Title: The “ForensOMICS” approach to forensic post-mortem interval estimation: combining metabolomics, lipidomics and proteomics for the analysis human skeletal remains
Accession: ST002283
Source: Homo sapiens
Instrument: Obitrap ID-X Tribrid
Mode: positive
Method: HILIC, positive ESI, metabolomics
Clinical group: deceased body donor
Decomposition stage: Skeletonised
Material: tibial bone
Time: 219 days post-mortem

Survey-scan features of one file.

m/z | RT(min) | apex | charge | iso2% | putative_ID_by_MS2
329.0038 | 1.75 | 2.7e5 | - | - |
962.6942 | 1.75 | 2.5e5 | - | - |
226.1792 | 1.75 | 2.5e5 | - | - | C13H24NO2+
524.4500 | 1.76 | 2.7e6 | 1 | 6 |
350.3254 | 1.76 | 1.5e6 | 1 | 23 |
173.4615 | 1.76 | 5.3e5 | - | - |
512.3772 | 1.76 | 3.1e5 | 2 | - |
327.0067 | 1.76 | 3.0e5 | - | - |
130.1584 | 1.77 | 9.9e5 | - | - |
592.4317 | 1.77 | 7.1e5 | 2 | - |
556.4031 | 1.77 | 4.8e5 | - | - |
364.3411 | 1.77 | 4.3e5 | - | - |
725.0118 | 1.77 | 2.9e5 | - | - |
322.2938 | 1.77 | 2.5e5 | - | - |
772.6113 | 1.77 | 1.2e7 | 1 | - |
728.5855 | 1.77 | 1.1e7 | 1 | 11 |
684.5592 | 1.77 | 9.0e6 | 1 | 11 |
640.5333 | 1.77 | 6.9e6 | 1 | 7 |
656.5282 | 1.77 | 6.4e6 | 1 | 9 |
612.5019 | 1.77 | 5.2e6 | 1 | 8 |
482.4035 | 1.77 | 5.1e6 | 1 | 4 |
438.3775 | 1.77 | 4.8e6 | 1 | 3 |
596.5072 | 1.77 | 4.0e6 | 1 | - |
568.4759 | 1.77 | 3.9e6 | 1 | 10 |
394.3516 | 1.77 | 2.9e6 | 1 | 4 |
424.3622 | 1.77 | 2.3e6 | 1 | - |
468.3878 | 1.77 | 2.1e6 | 1 | 5 |
333.2986 | 1.77 | 2.0e6 | 1 | - |
377.3253 | 1.77 | 1.7e6 | 1 | - |
380.3362 | 1.77 | 1.7e6 | 1 | - |
319.2830 | 1.77 | 1.4e6 | 1 | - |
527.4335 | 1.77 | 1.2e6 | 1 | - |
496.4192 | 1.77 | 1.1e6 | 1 | - |
614.4447 | 1.77 | 1.1e6 | 2 | - |
363.3094 | 1.77 | 1.1e6 | 1 | - |
452.3932 | 1.77 | 1.0e6 | 1 | - |
540.4450 | 1.77 | 9.8e5 | 1 | - |
658.4711 | 1.77 | 9.5e5 | 2 | - |
570.4186 | 1.77 | 9.3e5 | 2 | - |
336.3095 | 1.77 | 9.1e5 | 1 | - |
636.4576 | 1.77 | 9.0e5 | 2 | - |
291.2517 | 1.77 | 9.0e5 | 1 | - |
702.4968 | 1.77 | 8.1e5 | 2 | - |
600.4294 | 1.77 | 7.6e5 | 2 | - |
151.0958 | 1.77 | 7.3e5 | - | - |
307.2465 | 1.77 | 7.3e5 | - | - |
336.3246 | 1.77 | 6.9e5 | 1 | - |
305.2673 | 1.77 | 6.7e5 | 1 | - |
584.4709 | 1.77 | 6.7e5 | 1 | - |
328.3197 | 1.77 | 6.3e5 | 1 | - |
534.3898 | 1.77 | 6.1e5 | - | - |
556.9045 | 1.77 | 5.9e5 | - | - |
702.5609 | 1.77 | 5.6e5 | 1 | - |
526.3928 | 1.77 | 5.5e5 | - | - |
666.4681 | 1.77 | 5.3e5 | 2 | - |
378.3570 | 1.77 | 5.2e5 | - | - |
578.4157 | 1.77 | 5.1e5 | 2 | - |
644.4555 | 1.77 | 5.1e5 | - | - |
421.3513 | 1.77 | 4.9e5 | - | - |
496.3827 | 1.77 | 4.9e5 | 1 | - |
680.9858 | 1.77 | 4.8e5 | - | - |
622.4418 | 1.77 | 4.7e5 | 2 | - |
452.3568 | 1.77 | 4.3e5 | - | - |
277.1269 | 1.77 | 4.3e5 | - | - |
157.0488 | 1.77 | 3.5e5 | - | - |
584.4345 | 1.77 | 3.5e5 | - | - |
540.4084 | 1.77 | 3.4e5 | - | - |
322.1846 | 1.77 | 3.1e5 | - | - |
308.2781 | 1.77 | 3.1e5 | - | - |
356.2785 | 1.77 | 2.9e5 | - | - |
444.3310 | 1.77 | 2.7e5 | - | - |
299.1087 | 1.77 | 2.7e5 | - | - |
321.2410 | 1.77 | 2.5e5 | - | - | C20H33O3+
203.0905 | 1.77 | 2.5e5 | - | - |
407.3354 | 1.77 | 2.4e5 | - | - |
249.2049 | 1.78 | 1.4e6 | 1 | - |
300.2884 | 1.80 | 5.1e5 | 1 | - | Palmitoylethanolamide, C18H37NO2 [M+H]+
644.9570 | 1.80 | 2.6e5 | - | - |
860.6632 | 1.81 | 1.3e7 | 1 | 13 |
816.6372 | 1.81 | 1.2e7 | 1 | 13 |
904.6894 | 1.81 | 1.2e7 | 1 | 16 |
832.6325 | 1.81 | 7.0e6 | 1 | 12 |
788.6064 | 1.81 | 6.9e6 | 1 | 11 |
744.5805 | 1.81 | 6.3e6 | 1 | 10 |
700.5542 | 1.81 | 5.5e6 | 1 | - |
526.4294 | 1.81 | 3.6e6 | - | - |
570.4552 | 1.81 | 2.9e6 | 1 | - |
614.4813 | 1.81 | 2.1e6 | 1 | 6 |
512.4137 | 1.81 | 1.6e6 | 1 | - |
774.6176 | 1.81 | 1.4e6 | 1 | - |
556.4396 | 1.81 | 1.3e6 | 1 | - |
600.4659 | 1.81 | 1.0e6 | 1 | - |
659.5097 | 1.81 | 5.7e5 | 1 | - |
628.4970 | 1.81 | 5.2e5 | - | - |
951.7244 | 1.81 | 4.5e5 | - | - |
716.5493 | 1.81 | 3.9e5 | - | - |
724.5102 | 1.81 | 3.9e5 | - | - |
746.5230 | 1.81 | 3.8e5 | - | - |
628.4607 | 1.81 | 3.7e5 | - | - |
672.5232 | 1.81 | 3.7e5 | 1 | - |
688.4814 | 1.81 | 3.6e5 | 2 | - |
475.3633 | 1.81 | 3.4e5 | - | - |
790.5483 | 1.81 | 2.9e5 | - | - |
488.3569 | 1.81 | 2.9e5 | - | - |
672.4873 | 1.81 | 2.6e5 | - | - | C33H70NO12+
710.4942 | 1.81 | 2.5e5 | 2 | - |
760.5754 | 1.81 | 2.4e5 | 1 | - |
645.4952 | 1.82 | 3.0e5 | - | - |
532.3826 | 1.82 | 2.6e5 | - | - |
716.5133 | 1.82 | 2.4e5 | - | - |
293.1947 | 1.83 | 4.7e5 | - | - |
217.1612 | 1.83 | 3.6e5 | - | - | C12H25OS+
395.3622 | 1.84 | 2.7e6 | 1 | - |
585.4419 | 1.84 | 2.5e5 | - | - |
235.1895 | 1.84 | 2.5e5 | - | - |
453.4152 | 1.85 | 9.7e5 | 1 | - |
948.7158 | 1.86 | 1.0e7 | 1 | 16 |
483.3751 | 1.86 | 9.5e6 | 2 | - |
992.7418 | 1.86 | 7.5e6 | 1 | 20 |
876.6583 | 1.86 | 7.3e6 | 1 | 15 |
658.5077 | 1.86 | 1.7e6 | - | - |
702.5336 | 1.86 | 1.3e6 | - | - |
496.8750 | 1.86 | 1.3e6 | 2 | - |
644.4921 | 1.86 | 8.4e5 | - | - |
482.8593 | 1.86 | 5.2e5 | - | - |
688.5181 | 1.86 | 5.1e5 | 1 | - |
563.4295 | 1.86 | 2.8e5 | - | - |
848.6269 | 1.86 | 2.4e5 | - | - |
505.3882 | 1.87 | 2.4e7 | 2 | - |
659.4791 | 1.87 | 1.8e7 | 2 | - |
681.4920 | 1.87 | 1.4e7 | 2 | - |
703.5051 | 1.87 | 1.2e7 | 2 | - |
623.4503 | 1.87 | 9.5e6 | 2 | - |
601.9391 | 1.87 | 7.1e6 | - | - |
920.6844 | 1.87 | 5.4e6 | 1 | 19 |
469.3595 | 1.87 | 4.9e6 | 2 | - |
228.1949 | 1.87 | 1.8e6 | 1 | - |
474.8617 | 1.87 | 7.3e5 | - | - |
746.5597 | 1.87 | 7.0e5 | 1 | - |
460.8466 | 1.87 | 5.9e5 | 2 | - |
790.5851 | 1.87 | 3.8e5 | - | - |
732.5443 | 1.87 | 3.3e5 | 1 | - |
214.1793 | 1.87 | 3.1e5 | - | - |
527.4008 | 1.88 | 3.2e7 | 2 | - |
725.5182 | 1.88 | 9.2e6 | 2 | - |
645.4635 | 1.88 | 8.2e6 | 2 | - |
667.4765 | 1.88 | 5.9e6 | 2 | - |
437.3727 | 1.88 | 1.0e6 | - | - |
491.3726 | 1.89 | 1.1e7 | 2 | - |
747.5312 | 1.89 | 5.4e6 | 2 | - |
549.4139 | 1.90 | 3.3e7 | 2 | - |
769.5437 | 1.90 | 4.2e6 | 2 | - |
541.4024 | 1.90 | 8.2e5 | - | - |
518.8880 | 1.90 | 8.2e5 | 2 | - |
540.9008 | 1.90 | 4.5e5 | - | - |
470.8644 | 1.90 | 2.5e5 | - | - |
964.7109 | 1.91 | 3.8e6 | 1 | 17 |
689.4892 | 1.91 | 3.7e6 | 2 | - |
711.5023 | 1.91 | 3.3e6 | 2 | - |
791.5565 | 1.91 | 3.1e6 | 2 | - |
814.0714 | 1.91 | 1.2e6 | - | - |
504.8728 | 1.91 | 6.5e5 | - | - |
668.9811 | 1.91 | 5.7e5 | - | - |
207.1582 | 1.91 | 3.3e5 | - | - | C10H23O4+
834.6101 | 1.91 | 3.0e5 | - | - |
571.4266 | 1.92 | 4.7e7 | 2 | - |
513.3852 | 1.92 | 1.8e7 | 2 | - |
173.4616 | 1.92 | 3.6e6 | - | - |
733.5153 | 1.92 | 3.0e6 | 2 | - |
548.3913 | 1.92 | 2.1e6 | 3 | - |
562.9129 | 1.92 | 7.1e5 | - | - |
519.0404 | 1.92 | 4.9e5 | - | - |
423.3575 | 1.92 | 2.4e5 | - | - |
535.3983 | 1.93 | 2.1e7 | 2 | - |
563.0666 | 1.93 | 1.8e6 | 3 | - |
533.7160 | 1.93 | 1.3e6 | 3 | - |
526.8846 | 1.93 | 7.1e5 | - | - |
584.9275 | 1.93 | 6.8e5 | 2 | - |
477.3566 | 1.93 | 3.3e5 | - | - |
593.4398 | 1.94 | 4.2e7 | 2 | - |
813.5698 | 1.94 | 1.5e6 | 1 | - |
499.3701 | 1.94 | 4.9e5 | - | - |
629.4685 | 1.94 | 3.0e5 | - | - |
557.4110 | 1.95 | 2.2e7 | 2 | - |
755.5282 | 1.95 | 1.8e6 | 2 | - |
577.7419 | 1.95 | 1.3e6 | 3 | - |
173.4590 | 1.95 | 1.2e6 | - | - |
777.5409 | 1.95 | 1.2e6 | 2 | - |
835.5822 | 1.95 | 9.6e5 | 2 | - |
524.3722 | 1.95 | 8.7e5 | 3 | - |
539.0477 | 1.95 | 7.3e5 | 3 | - |
548.8988 | 1.95 | 7.3e5 | - | - |
857.5953 | 1.95 | 6.7e5 | 2 | - |
606.9408 | 1.95 | 5.4e5 | - | - |
568.7325 | 1.95 | 5.2e5 | - | - |
651.9825 | 1.95 | 3.8e5 | - | - |
309.2262 | 1.95 | 3.6e5 | - | - |
554.7256 | 1.95 | 3.1e5 | - | - |
146.9797 | 1.95 | 2.8e5 | - | - |
615.4527 | 1.96 | 5.2e7 | 2 | - |
